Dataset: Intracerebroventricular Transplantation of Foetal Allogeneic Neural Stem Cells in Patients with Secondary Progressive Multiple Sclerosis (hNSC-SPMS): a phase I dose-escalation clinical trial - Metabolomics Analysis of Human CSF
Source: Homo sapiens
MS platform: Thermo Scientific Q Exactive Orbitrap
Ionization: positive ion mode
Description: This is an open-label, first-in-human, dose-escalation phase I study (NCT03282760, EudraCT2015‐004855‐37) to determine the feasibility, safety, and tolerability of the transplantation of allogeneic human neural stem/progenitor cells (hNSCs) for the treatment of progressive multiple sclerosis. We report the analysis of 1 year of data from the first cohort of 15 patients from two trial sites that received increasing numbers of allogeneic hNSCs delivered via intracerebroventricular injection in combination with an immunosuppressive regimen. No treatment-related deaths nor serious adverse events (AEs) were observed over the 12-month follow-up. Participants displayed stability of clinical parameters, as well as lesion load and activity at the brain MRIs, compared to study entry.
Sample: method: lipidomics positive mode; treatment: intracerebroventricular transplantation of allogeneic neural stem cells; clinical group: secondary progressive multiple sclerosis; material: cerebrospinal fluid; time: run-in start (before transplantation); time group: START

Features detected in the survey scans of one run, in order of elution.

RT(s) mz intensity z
128 256.263 1.0e6 1
128 614.143 1.0e6 1
128 695.357 5.7e5 1
128 336.326 5.1e5 1
129 568.191 1.1e7 1
129 149.023 8.5e5 1
129 354.336 4.4e5 1
129 609.217 4.4e5 -
129 551.166 3.0e5 -
130 371.101 2.6e8 1
130 554.176 2.1e8 1
130 537.149 4.6e7 1
130 355.070 3.9e7 1
130 519.139 2.2e7 1
130 595.202 1.4e7 1
130 559.131 1.2e7 1
130 415.127 5.6e6 1
130 315.093 4.7e6 -
130 575.105 3.3e6 1
130 503.107 2.7e6 1
130 375.093 2.7e6 1
130 582.207 2.3e6 1
130 224.067 1.1e6 -
130 316.092 8.7e5 -
130 266.998 7.5e5 -
130 147.066 7.0e5 -
130 317.089 6.1e5 -
130 341.053 4.4e5 -
130 359.062 4.0e5 -
130 371.301 3.7e5 1
130 125.100 3.3e5 -
131 313.273 6.8e5 1
131 583.154 5.1e5 -
131 579.103 3.7e5 1
131 536.166 3.1e5 -
131 475.002 2.9e5 -
131 581.114 2.9e5 1
132 282.279 5.5e6 1
132 632.172 2.4e6 1
132 523.097 1.5e6 1
132 353.266 1.1e6 1
132 635.127 1.0e6 1
132 618.101 9.2e5 1
132 331.284 4.1e5 -
134 747.237 5.4e5 -
135 702.213 2.8e7 1
135 743.239 5.6e6 1
135 707.168 9.7e5 -
135 708.168 7.1e5 -
135 667.176 4.4e5 -
135 668.176 3.2e5 -
136 494.173 8.7e6 1
136 477.146 3.6e6 1
136 237.079 2.1e6 -
136 499.128 9.4e5 1
136 535.199 3.9e5 -
136 505.086 3.2e5 1
137 338.341 2.9e6 1
137 540.124 1.3e6 1
139 688.160 3.9e5 1
140 480.157 3.8e7 1
140 463.130 3.8e7 1
140 505.177 9.3e6 1
140 429.088 7.1e6 1
140 485.112 6.1e6 1
140 415.036 3.3e6 1
140 523.188 1.7e6 1
140 507.095 1.1e6 1
140 359.028 1.1e6 1
140 501.086 1.0e6 1
140 547.224 9.3e5 1
140 489.146 9.2e5 1
140 447.099 8.6e5 1
140 484.151 8.3e5 -
140 467.124 7.9e5 1
140 433.138 6.8e5 1
140 545.120 6.5e5 1
140 486.146 6.4e5 1
140 475.094 5.4e5 1
140 341.017 5.3e5 1
140 487.167 4.9e5 1
140 391.090 4.8e5 1
140 326.965 3.3e5 -
140 561.098 3.0e5 1
141 642.210 2.7e6 1
141 690.140 1.6e6 1
141 605.178 3.3e5 1
141 401.075 2.9e5 1
142 628.194 1.9e8 1
142 669.220 2.0e7 1
142 611.168 7.9e6 1
142 633.149 7.8e6 1
142 593.157 5.3e6 1
142 649.123 1.9e6 1
142 656.225 1.3e6 1
142 577.126 6.7e5 1
142 242.073 4.8e5 -
142 655.132 3.0e5 1
144 776.232 2.9e6 1
144 817.257 1.1e6 1
145 284.295 6.6e5 1
147 310.310 7.6e5 1
150 568.191 1.6e7 1
150 519.139 4.5e6 1
150 609.218 1.9e6 1
150 614.143 1.5e6 1
150 573.147 4.9e5 1
150 336.326 4.2e5 1
150 551.165 3.8e5 1
151 630.173 8.3e6 1
151 635.129 1.7e6 1
151 595.136 1.6e6 1
151 523.097 1.3e6 1
151 671.199 7.2e5 1
151 583.155 7.0e5 1
151 655.194 4.7e5 1
151 563.074 4.3e5 1
151 716.228 3.5e5 1
151 579.105 3.3e5 -
152 391.284 6.7e6 1
152 149.023 1.5e6 1
152 413.266 1.3e6 1
152 279.159 9.8e5 1
152 191.070 6.8e5 1
152 209.081 6.5e5 1
152 449.337 5.8e5 1
152 478.389 4.7e5 1
152 613.146 4.4e5 -
152 167.034 4.2e5 -
152 685.187 3.8e5 1
154 702.213 3.8e7 1
154 743.239 9.9e6 1
154 690.140 1.4e6 1
154 707.168 1.3e6 1
154 667.176 7.2e5 1
154 371.315 4.9e5 1
154 723.142 3.8e5 1
154 730.244 3.2e5 1
157 688.161 4.1e5 1
157 631.194 3.7e5 1
160 338.342 3.7e6 1
160 642.210 3.7e6 1
160 683.237 1.0e6 1
160 360.324 3.0e5 1
161 776.232 3.8e6 1
161 817.258 2.8e6 1
167 762.180 6.3e5 1
168 716.229 3.6e5 1
169 891.278 3.2e5 1
182 345.125 3.0e5 1
184 244.139 8.7e5 1
184 200.060 5.8e5 1
185 260.117 3.0e5 1
186 263.170 7.7e5 -
191 203.113 1.4e6 -
191 663.454 3.5e5 1
194 219.091 4.1e5 1
219 399.178 3.3e5 -
230 376.212 2.0e6 -
230 256.264 1.1e6 1
230 284.295 6.8e5 -
232 191.107 4.5e5 -
237 436.270 8.8e5 -
270 197.201 7.9e5 -
270 484.270 7.8e5 1
270 418.259 6.4e5 -
270 183.186 5.6e5 -
270 377.215 4.7e5 -
270 359.205 4.0e5 -
270 419.243 3.6e5 -
270 155.154 2.9e5 -
279 358.201 1.6e6 -
279 209.117 1.5e6 -
279 478.317 5.2e5 -
279 466.259 3.9e5 -
283 394.223 2.3e6 1
283 377.196 3.3e5 -
285 202.093 3.9e5 -
286 203.113 2.5e6 1
286 184.082 1.7e6 1
286 263.171 1.3e6 1
286 200.060 1.2e6 1
286 219.091 1.1e6 1
286 244.140 1.1e6 1
286 132.138 5.9e5 1
286 260.117 5.5e5 1
286 345.125 5.4e5 1
286 279.148 4.2e5 1
286 361.102 3.8e5 1
286 219.030 3.3e5 -
288 199.002 1.0e6 1
288 139.988 4.8e5 -
288 218.033 4.6e5 -
288 199.999 4.3e5 -
288 159.019 3.6e5 -
